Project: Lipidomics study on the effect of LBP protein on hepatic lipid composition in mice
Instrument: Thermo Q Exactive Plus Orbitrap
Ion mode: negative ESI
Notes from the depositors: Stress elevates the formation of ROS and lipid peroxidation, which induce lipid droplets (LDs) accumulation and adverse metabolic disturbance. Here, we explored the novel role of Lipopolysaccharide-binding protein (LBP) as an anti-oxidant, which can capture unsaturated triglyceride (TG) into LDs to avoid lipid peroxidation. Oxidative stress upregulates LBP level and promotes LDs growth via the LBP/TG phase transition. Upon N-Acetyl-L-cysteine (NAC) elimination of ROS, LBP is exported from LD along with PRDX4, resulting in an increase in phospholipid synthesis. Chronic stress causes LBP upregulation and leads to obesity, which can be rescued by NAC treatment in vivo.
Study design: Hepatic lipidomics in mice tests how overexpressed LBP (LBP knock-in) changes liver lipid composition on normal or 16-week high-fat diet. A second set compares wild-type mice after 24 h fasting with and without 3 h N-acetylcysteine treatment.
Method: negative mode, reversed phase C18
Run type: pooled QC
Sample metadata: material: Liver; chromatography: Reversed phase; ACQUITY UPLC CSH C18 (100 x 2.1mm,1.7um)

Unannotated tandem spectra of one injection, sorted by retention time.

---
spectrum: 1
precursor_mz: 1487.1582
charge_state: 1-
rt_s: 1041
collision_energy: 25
peak_mz: [78.9571, 133.9096, 142.1038, 241.0093]
rel_int: [100, 27, 25, 49]

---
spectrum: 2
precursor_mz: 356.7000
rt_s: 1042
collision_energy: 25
peak_mz: [126.9030, 228.7828, 345.8004, 356.6999]
rel_int: [82, 4, 2, 100]

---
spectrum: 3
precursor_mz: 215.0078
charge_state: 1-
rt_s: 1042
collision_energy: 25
peak_mz: [214.9590, 215.0076, 215.0558]
rel_int: [1, 100, 1]

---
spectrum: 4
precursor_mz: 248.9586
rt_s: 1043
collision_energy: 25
peak_mz: [112.9838, 154.9717, 229.2910]
rel_int: [100, 5, 2]

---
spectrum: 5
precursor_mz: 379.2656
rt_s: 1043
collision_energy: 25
peak_mz: [77.0740, 174.9543, 242.9420, 339.1721]
rel_int: [6, 100, 15, 8]

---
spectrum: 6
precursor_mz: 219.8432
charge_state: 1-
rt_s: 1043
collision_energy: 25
peak_mz: [129.8652, 136.8955, 160.8403, 161.8560, 176.1042, 219.8434]
rel_int: [2, 2, 18, 5, 2, 100]

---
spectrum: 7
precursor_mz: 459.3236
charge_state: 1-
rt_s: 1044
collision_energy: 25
peak_mz: [317.2502, 403.0410, 459.3238]
rel_int: [3, 3, 100]

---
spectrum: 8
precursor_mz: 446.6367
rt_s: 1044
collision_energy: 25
peak_mz: [117.6609, 121.2877, 126.9031, 144.8829, 381.4810, 446.6370]
rel_int: [1, 1, 59, 1, 1, 100]

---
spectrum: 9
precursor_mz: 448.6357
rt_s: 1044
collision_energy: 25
peak_mz: [104.1872, 126.9031, 211.1336, 228.3744, 301.5305, 448.6357]
rel_int: [2, 40, 2, 4, 2, 100]

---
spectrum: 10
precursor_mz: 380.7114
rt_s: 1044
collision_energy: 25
peak_mz: [105.4555, 124.3298, 126.9032, 165.3005, 230.6891, 301.5504, 380.7112]
rel_int: [3, 3, 100, 3, 3, 3, 63]

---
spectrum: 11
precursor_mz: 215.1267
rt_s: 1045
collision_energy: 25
peak_mz: [214.9587, 215.0079, 215.0471, 215.0567]
rel_int: [1, 100, 1, 1]

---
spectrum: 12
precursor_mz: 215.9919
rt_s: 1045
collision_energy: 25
peak_mz: [125.8714, 144.0070, 157.8612, 215.9919]
rel_int: [2, 2, 2, 100]

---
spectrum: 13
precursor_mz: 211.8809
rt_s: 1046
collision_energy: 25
peak_mz: [126.9031, 211.8806]
rel_int: [100, 24]

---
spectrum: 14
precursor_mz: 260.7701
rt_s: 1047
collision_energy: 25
peak_mz: [121.8756, 125.0953, 126.9032, 168.0121, 187.0959, 260.7699]
rel_int: [4, 16, 100, 3, 33, 84]

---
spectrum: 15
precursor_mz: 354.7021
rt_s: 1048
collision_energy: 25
peak_mz: [88.6737, 126.9032, 301.5497, 354.7019]
rel_int: [2, 64, 3, 100]

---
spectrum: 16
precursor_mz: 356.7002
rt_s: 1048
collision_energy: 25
peak_mz: [79.9246, 126.9031, 149.1868, 356.7001]
rel_int: [2, 67, 2, 100]

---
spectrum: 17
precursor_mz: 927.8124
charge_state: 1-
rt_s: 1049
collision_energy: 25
peak_mz: [230.2733, 396.1183, 497.4718, 541.4577, 553.0695, 559.3719, 559.4678, 927.8132]
rel_int: [10, 6, 14, 32, 6, 11, 100, 61]

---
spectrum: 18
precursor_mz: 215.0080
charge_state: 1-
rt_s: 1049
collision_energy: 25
peak_mz: [214.9590, 215.0078, 215.0468, 215.0566]
rel_int: [1, 100, 1, 1]

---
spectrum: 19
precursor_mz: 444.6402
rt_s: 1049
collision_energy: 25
peak_mz: [126.9032, 444.6402]
rel_int: [63, 100]

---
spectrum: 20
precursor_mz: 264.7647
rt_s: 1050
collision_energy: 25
peak_mz: [96.9585, 126.9032, 180.0317, 264.7648]
rel_int: [14, 100, 4, 71]

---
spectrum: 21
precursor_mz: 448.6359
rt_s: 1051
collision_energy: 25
peak_mz: [114.2644, 126.9032, 148.8425, 301.5487, 356.8278, 448.6355]
rel_int: [2, 51, 2, 3, 2, 100]

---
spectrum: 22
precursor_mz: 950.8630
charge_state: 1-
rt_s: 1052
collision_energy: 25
peak_mz: [195.1623, 226.7690, 399.8254, 440.1251, 582.1613]
rel_int: [31, 100, 33, 29, 38]

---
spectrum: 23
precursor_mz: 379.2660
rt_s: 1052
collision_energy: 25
peak_mz: [164.9208, 174.9541, 242.9414, 288.8262]
rel_int: [10, 100, 16, 9]

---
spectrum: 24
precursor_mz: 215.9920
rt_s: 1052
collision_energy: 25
peak_mz: [125.8714, 144.0071, 157.8613, 215.9914]
rel_int: [2, 2, 2, 100]

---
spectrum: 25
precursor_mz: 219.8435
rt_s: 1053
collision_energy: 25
peak_mz: [129.8660, 160.8401, 161.8557, 182.0897, 219.8435]
rel_int: [3, 18, 5, 2, 100]

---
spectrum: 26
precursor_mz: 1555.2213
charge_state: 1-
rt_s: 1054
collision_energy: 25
peak_mz: [78.9575, 85.9040, 98.2559, 111.7443, 192.1722, 229.3731, 241.0097, 282.7340, 301.5537, 414.2349, 821.9133, 1435.1304]
rel_int: [100, 13, 14, 13, 13, 18, 50, 14, 16, 15, 13, 17]

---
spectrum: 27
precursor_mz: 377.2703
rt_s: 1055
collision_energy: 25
peak_mz: [115.0646, 145.0590, 229.8345, 251.1296]
rel_int: [100, 79, 85, 87]

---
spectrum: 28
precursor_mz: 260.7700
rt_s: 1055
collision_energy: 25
peak_mz: [125.0955, 126.9032, 187.0955, 260.7699]
rel_int: [10, 100, 22, 77]

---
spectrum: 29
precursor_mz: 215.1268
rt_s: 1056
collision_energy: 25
peak_mz: [214.9595, 214.9690, 215.0078, 215.0467, 215.0573]
rel_int: [1, 1, 100, 1, 1]

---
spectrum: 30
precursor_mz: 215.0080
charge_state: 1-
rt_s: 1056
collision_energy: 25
peak_mz: [215.0079, 215.0468, 215.0563]
rel_int: [100, 1, 1]
